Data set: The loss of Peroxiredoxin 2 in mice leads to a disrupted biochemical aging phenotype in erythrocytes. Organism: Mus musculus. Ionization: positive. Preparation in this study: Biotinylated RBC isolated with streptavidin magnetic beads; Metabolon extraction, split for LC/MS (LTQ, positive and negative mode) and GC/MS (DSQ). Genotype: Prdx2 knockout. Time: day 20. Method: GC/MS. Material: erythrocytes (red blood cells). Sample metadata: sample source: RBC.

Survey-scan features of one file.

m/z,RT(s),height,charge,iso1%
221.1,182,8.8e7,1,23
220.2,182,8.6e6,-,-
205.1,182,6.5e6,1,24
95.1,182,1.4e6,-,-
175.1,182,6.6e5,-,-
217.3,182,5.9e5,-,-
208.1,182,4.1e5,-,-
94.5,182,2.8e5,-,-
71.9,186,2.4e6,-,-
144.1,186,1.4e6,-,-
130.1,186,4.9e6,-,-
151.0,188,9.0e5,-,-
244.1,188,4.5e5,1,16
147.1,190,8.4e6,1,18
153.0,190,4.9e6,1,16
155.0,190,1.9e6,1,14
66.1,190,1.1e6,-,-
131.1,190,7.8e5,-,-
146.2,190,7.7e5,-,-
181.1,190,7.6e5,-,-
152.2,190,7.0e5,-,-
183.1,190,3.7e5,-,-
79.0,190,3.3e5,-,-
93.1,190,3.3e5,-,-
151.6,190,4.6e5,-,-
115.1,190,3.9e5,-,-
117.1,190,3.4e5,-,-
116.1,192,5.5e5,-,-
188.2,195,1.0e6,-,-
56.1,197,1.3e6,-,-
144.1,197,6.7e5,1,14
69.1,197,6.1e5,-,-
89.1,198,3.9e5,-,-
143.1,200,6.0e5,-,-
189.1,201,3.0e5,-,-
147.1,202,1.1e7,1,17
203.2,202,1.1e6,1,17
146.0,202,9.3e5,-,-
66.0,202,8.8e5,-,-
131.0,202,6.1e5,1,17
114.1,202,4.6e5,-,-
187.4,202,4.0e5,-,-
58.1,203,8.7e6,-,-
101.1,203,7.4e6,-,-
86.1,203,3.4e6,1,7
56.1,203,8.4e5,-,-
57.1,203,5.0e5,-,-
141.9,204,3.3e5,-,-
159.1,204,9.3e6,1,14
75.0,204,7.7e6,1,9
69.1,204,3.3e6,-,-
143.2,204,1.9e6,-,-
100.1,204,1.4e6,-,-
115.2,204,9.6e5,-,-
142.2,204,7.7e5,-,-
131.1,204,5.4e5,-,-
64.5,204,5.3e5,-,-
60.1,204,4.5e5,-,-
157.1,204,3.3e5,-,-
73.0,204,3.0e7,-,-
70.1,204,2.2e7,1,7
144.1,204,1.4e7,1,13
116.1,204,5.4e6,1,14
102.1,204,4.7e6,1,13
74.1,204,4.3e6,-,-
158.2,204,3.4e6,-,-
59.1,204,2.2e6,-,-
68.1,204,1.1e6,-,-
55.1,204,6.3e5,-,-
61.1,204,6.1e5,-,-
54.1,204,3.2e5,-,-
130.1,206,4.9e6,1,11
158.1,206,8.3e5,-,-
129.1,206,3.8e5,-,-
172.2,209,6.6e5,-,-
98.8,209,5.7e5,-,-
174.1,209,2.6e7,1,17
100.0,209,2.2e7,1,10
73.0,209,1.9e7,1,9
59.1,209,6.3e6,1,7
86.1,209,4.3e6,1,11
130.0,209,2.1e6,-,-
189.2,209,1.3e6,1,21
117.1,209,9.5e5,1,16
131.1,209,9.2e5,-,-
58.1,209,6.7e5,-,-
116.1,209,6.6e5,-,-
85.0,209,5.3e5,-,-
129.3,209,3.8e5,-,-
158.1,209,3.4e5,1,20
115.1,209,2.7e5,-,-
172.9,209,1.4e6,-,-
114.1,209,6.3e5,-,-
56.1,210,1.5e7,-,-
71.1,210,6.6e6,-,-
113.1,210,4.5e6,-,-
70.1,210,2.3e6,-,-
112.2,210,8.6e5,-,-
54.1,210,7.1e5,-,-
68.1,210,3.3e5,-,-
163.1,211,1.3e6,1,18
162.4,211,2.9e5,-,-
171.1,212,2.4e6,-,-
170.1,212,3.5e5,-,-
172.1,212,6.2e5,-,-
142.8,213,4.1e6,-,-
99.5,213,1.1e6,-,-
65.0,213,2.8e5,-,-
73.0,213,9.7e7,1,8
144.1,213,8.7e7,1,12
158.1,213,2.7e7,1,13
59.1,213,1.2e7,1,9
102.1,213,5.1e6,1,10
70.1,213,4.7e6,-,-
100.1,213,4.4e6,-,-
142.1,213,3.2e6,-,-
157.2,213,3.1e6,-,-
57.1,213,2.3e6,-,-
58.1,213,2.3e6,-,-
98.1,213,2.0e6,-,-
86.1,213,2.0e6,-,-
114.1,213,1.7e6,-,-
55.1,213,1.7e6,-,-
71.2,213,1.6e6,-,-
156.3,213,1.4e6,-,-
84.1,213,1.3e6,-,-
101.1,213,1.2e6,-,-
128.1,213,9.3e5,-,-
141.2,213,8.7e5,-,-
64.5,213,7.6e5,-,-
173.2,213,7.5e5,-,-
116.1,213,7.5e5,-,-
99.2,213,7.3e5,-,-
85.3,213,6.6e5,-,-
69.1,213,6.1e5,-,-
130.1,213,5.2e5,-,-
155.3,213,4.9e5,-,-
115.2,213,4.8e5,-,-
54.1,213,4.7e5,-,-
87.1,213,4.7e5,-,-
68.1,213,4.1e5,-,-
129.2,213,3.9e5,-,-
85.0,213,3.5e5,-,-
105.1,217,3.4e5,1,9
72.0,219,5.2e6,-,-
87.1,219,4.0e6,1,5
58.1,219,3.3e6,-,-
74.1,219,9.1e5,-,-
55.1,219,4.5e5,-,-
86.2,219,4.6e5,-,-
71.2,219,3.9e5,-,-
56.1,219,3.9e5,-,-
130.1,220,5.4e6,1,13
158.2,220,1.3e6,1,15
59.1,220,6.9e5,-,-
116.1,220,4.1e5,-,-
70.1,220,3.0e5,-,-
73.0,220,7.6e6,-,-
129.3,220,8.2e5,-,-
100.1,220,2.9e5,-,-
280.5,221,8.6e5,-,-
281.1,221,1.1e7,1,28
265.1,221,1.5e6,1,19
207.1,221,1.2e6,1,24
249.0,221,8.4e5,1,24
191.1,221,6.9e5,-,-
279.9,221,3.6e5,-,-
278.7,221,3.2e5,-,-
133.0,221,6.3e5,-,-
193.1,221,6.1e5,1,18
190.3,221,2.9e5,-,-
220.7,222,6.5e5,-,-
221.2,222,2.8e6,1,27
263.2,222,3.8e5,-,-
205.2,222,3.0e5,-,-
69.0,232,4.2e5,-,-
86.1,232,7.6e5,1,11
56.1,232,5.7e5,-,-
57.1,232,3.2e5,-,-
58.1,233,4.2e6,1,6
72.1,233,1.5e6,-,-
115.1,233,1.1e6,1,11
100.1,233,4.3e5,1,9
120.1,234,3.0e5,1,7
105.1,234,2.8e5,-,-
206.7,237,3.3e5,-,-
75.0,237,9.3e5,-,-
157.1,237,3.7e5,1,7
129.1,237,3.6e5,1,7
72.6,243,1.0e6,-,-
73.0,244,1.6e7,1,8
147.1,244,1.1e7,1,17
174.1,244,2.4e6,1,13
151.1,244,2.2e6,1,15
77.0,244,2.1e6,1,8
262.2,244,2.1e6,-,-
100.0,244,1.2e6,1,11
266.1,244,9.5e5,1,30
131.1,244,8.9e5,-,-
221.1,244,7.5e5,-,-
